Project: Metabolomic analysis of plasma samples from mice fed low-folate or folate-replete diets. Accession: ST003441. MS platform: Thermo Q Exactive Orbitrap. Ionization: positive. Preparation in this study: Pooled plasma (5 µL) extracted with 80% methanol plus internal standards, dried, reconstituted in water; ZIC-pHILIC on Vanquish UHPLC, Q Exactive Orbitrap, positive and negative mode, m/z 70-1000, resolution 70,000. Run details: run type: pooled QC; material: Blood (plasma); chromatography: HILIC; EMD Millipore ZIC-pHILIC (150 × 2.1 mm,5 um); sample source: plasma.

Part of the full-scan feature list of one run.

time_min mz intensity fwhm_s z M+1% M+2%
4.18 229.118 6.7e4 37 - - -
4.18 218.082 6.6e4 14 - - -
4.20 115.058 8.7e4 23 - - -
4.20 297.144 8.6e4 55 - - -
4.20 125.082 5.6e4 26 - - -
4.20 181.122 5.4e4 26 - - -
4.22 172.097 2.9e5 32 - - -
4.22 187.108 9.8e4 41 - - -
4.22 258.109 8.1e4 18 - - -
4.22 225.095 8.0e4 12 - - -
4.22 97.065 6.3e4 49 - - -
4.22 96.064 6.0e4 18 - - -
4.24 115.075 2.0e5 38 - - -
4.26 143.082 1.5e5 41 - - -
4.26 243.149 8.0e4 150 - - -
4.26 282.279 6.4e4 19 - - -
4.26 278.903 5.5e4 12 - - -
4.28 126.055 7.4e4 60 - - -
4.30 192.138 5.9e4 66 - - -
4.32 250.988 1.4e5 161 - - -
4.32 181.097 5.7e4 10 - - -
4.34 257.165 7.0e4 94 - - -
4.34 122.096 5.5e4 11 - - -
4.34 150.091 5.5e4 16 - - -
4.37 176.038 9.1e4 18 - - -
4.37 199.108 7.9e4 44 - - -
4.39 176.083 1.9e5 16 - - -
4.39 212.176 1.6e5 78 - - -
4.39 431.097 7.2e4 34 - - -
4.39 180.077 7.0e4 27 - - -
4.39 227.139 6.3e4 32 - - -
4.41 126.066 4.2e5 25 - - -
4.41 271.092 1.4e5 18 - - -
4.41 148.087 6.1e4 30 - - -
4.41 182.118 5.4e4 8 - - -
4.43 136.062 3.4e5 18 - - -
4.45 212.106 3.3e5 29 - - -
4.45 217.118 2.4e5 27 - - -
4.45 176.030 1.0e5 11 - - -
4.45 186.113 8.5e4 43 - - -
4.45 229.191 8.4e4 52 - - -
4.45 204.123 7.7e4 34 - - -
4.45 84.284 5.5e4 6 - - -
4.45 209.154 5.4e4 12 - - -
4.45 125.036 5.4e4 10 - - -
4.47 164.092 1.3e5 24 - - -
4.47 251.047 1.3e5 121 - - -
4.47 98.984 7.4e4 123 - - -
4.47 338.161 6.9e4 28 - - -
4.47 787.665 5.9e4 13 - - -
4.47 421.322 5.8e4 28 - - -
4.49 203.092 7.1e4 20 - - -
4.49 235.169 6.2e4 17 - - -
4.51 115.087 4.6e5 11 - - -
4.51 135.096 1.5e5 29 - - -
4.51 252.997 6.8e4 47 - - -
4.53 169.122 6.8e4 33 - - -
4.53 153.132 6.3e4 10 - - -
4.53 95.085 5.9e4 11 - - -
4.53 244.933 5.8e4 22 - - -
4.53 328.202 5.6e4 8 - - -
4.53 96.044 5.5e4 36 - - -
4.55 296.149 7.6e4 33 - - -
4.55 251.054 6.6e4 35 - - -
4.55 195.113 5.7e4 16 - - -
4.55 90.055 5.4e4 10 - - -
4.57 139.042 8.4e4 18 - - -
4.57 190.117 6.4e4 29 - - -
4.57 123.117 6.3e4 72 - - -
4.59 131.034 3.1e5 24 - - -
4.59 176.098 2.4e5 20 - - -
4.59 400.887 1.1e5 36 - - -
4.59 434.038 9.2e4 26 - - -
4.59 220.133 7.9e4 65 - - -
4.59 834.092 7.6e4 12 - - -
4.59 144.928 7.1e4 88 - - -
4.59 168.113 6.3e4 16 - - -
4.59 172.060 6.1e4 23 - - -
4.59 277.180 5.6e4 10 - - -
4.61 198.074 3.9e5 19 - - -
4.61 221.121 3.0e5 29 - - -
4.61 96.064 8.2e4 30 - - -
4.61 157.170 7.9e4 18 - - -
4.61 304.248 7.5e4 46 - - -
4.61 148.087 5.5e4 11 - - -
4.63 171.077 3.2e5 26 - - -
4.63 177.089 1.8e5 18 - - -
4.63 328.173 1.7e5 18 - - -
4.63 114.062 1.3e5 8 - - -
4.63 135.143 8.4e4 14 - - -
4.63 149.071 7.5e4 17 - - -
4.63 172.170 6.9e4 23 - - -
4.63 186.149 6.8e4 36 - - -
4.63 136.087 6.3e4 75 - - -
4.63 155.082 6.0e4 52 - - -
4.63 111.117 6.0e4 73 - - -
4.65 115.063 2.4e5 16 - - -
4.65 135.096 1.6e5 46 - - -
4.65 85.028 1.2e5 26 - - -
4.65 136.048 1.2e5 13 - - -
4.65 210.134 1.1e5 18 - - -
4.65 254.069 1.1e5 23 - - -
4.65 142.098 8.7e4 18 - - -
4.65 114.098 8.2e4 10 - - -
4.65 117.081 8.2e4 10 - - -
4.65 536.166 6.9e4 58 - - -
4.65 217.015 6.1e4 12 - - -
4.65 127.075 6.0e4 22 - - -
4.67 275.164 1.1e5 29 - - -
4.67 336.193 9.9e4 180 - - -
4.67 137.046 9.2e4 30 - - -
4.67 116.079 7.5e4 13 - - -
4.67 127.112 6.3e4 17 - - -
4.67 406.222 5.9e4 29 - - -
4.67 137.071 5.7e4 18 - - -
4.69 202.107 2.2e5 31 - - -
4.69 176.031 1.6e5 16 - - -
4.69 186.076 9.9e4 22 - - -
4.69 135.060 8.5e4 58 - - -
4.69 322.910 8.3e4 48 - - -
4.69 315.253 8.1e4 41 - - -
4.69 139.067 7.4e4 13 - - -
4.69 130.032 7.2e4 72 - - -
4.69 152.057 6.6e4 13 - - -
4.71 325.154 3.8e5 18 - - -
4.71 184.097 1.6e5 33 - - -
4.71 118.082 1.5e5 14 - - -
4.71 227.125 8.0e4 10 - - -
4.71 110.060 5.9e4 8 - - -
4.73 242.100 3.6e5 28 - - -
4.73 518.901 8.2e4 11 - - -
4.73 114.099 6.8e4 11 - - -
4.73 138.103 6.1e4 24 - - -
4.73 125.083 5.6e4 34 - - -
4.73 124.076 5.4e4 18 - - -
4.75 176.155 8.7e4 10 - - -
4.75 342.160 8.6e4 8 - - -
4.75 416.028 6.2e4 7 - - -
4.75 130.065 6.2e4 17 - - -
4.75 295.166 5.7e4 8 - - -
4.77 212.081 1.8e5 26 - - -
4.77 339.141 1.8e5 12 - - -
4.77 208.108 1.1e5 47 - - -
4.77 248.064 9.9e4 16 - - -
4.77 193.083 9.8e4 16 - - -
4.77 151.123 7.0e4 6 - - -
4.77 253.180 6.9e4 34 - - -
4.77 232.118 5.8e4 12 - - -
4.77 181.097 5.4e4 29 - - -
4.77 421.321 5.4e4 13 - - -
4.79 116.071 3.6e5 26 - - -
4.79 212.033 1.1e5 22 - - -
4.79 88.039 7.7e4 28 - - -
4.79 208.072 7.6e4 23 - - -
4.79 177.055 7.0e4 162 - - -
4.79 238.119 7.0e4 33 - - -
4.79 188.092 5.6e4 8 - - -
4.81 112.051 4.2e5 17 - - -
4.81 134.118 9.7e4 8 - - -
4.81 176.071 6.8e4 11 - - -
4.81 122.096 6.7e4 12 - - -
4.81 145.061 6.2e4 35 - - -
4.83 380.173 9.5e4 54 - - -
4.85 144.138 1.9e5 18 - - -
4.85 212.081 1.7e5 10 - - -
4.85 215.139 1.5e5 52 - - -
4.85 171.063 1.1e5 14 - - -
4.85 116.034 9.4e4 20 - - -
4.85 437.170 9.4e4 10 - - -
4.85 225.123 9.2e4 86 - - -
4.85 134.027 9.0e4 22 - - -
4.85 135.144 7.0e4 10 - - -
4.85 313.143 6.7e4 19 - - -
4.85 182.094 5.5e4 19 - - -
4.87 131.049 3.2e5 6 - - -
4.87 149.081 2.9e5 17 - - -
4.87 181.053 2.2e5 20 - - -
4.87 135.107 1.4e5 31 - - -
4.87 120.076 1.4e5 6 - - -
4.87 166.093 1.2e5 5 - - -
4.87 184.058 9.4e4 19 - - -
4.87 237.087 9.3e4 20 - - -
4.87 116.016 7.5e4 38 - - -
4.87 262.144 5.7e4 14 - - -
4.89 113.060 1.6e5 20 - - -
4.89 90.055 1.0e5 26 - - -
4.89 87.399 6.6e4 29 - - -
4.89 83.049 6.6e4 10 - - -
4.91 86.060 5.1e5 41 - - -
4.91 166.107 1.1e5 18 - - -
4.91 129.110 8.7e4 7 - - -
4.91 338.161 5.6e4 18 - - -
4.93 276.196 5.0e5 199 - - -
4.93 167.083 1.2e5 11 - - -
4.93 212.128 1.1e5 22 - - -
4.93 163.042 9.4e4 26 - - -
4.93 175.148 7.5e4 37 - - -
4.93 273.144 6.9e4 41 - - -
4.93 500.890 6.9e4 26 - - -
4.93 127.075 6.4e4 16 - - -
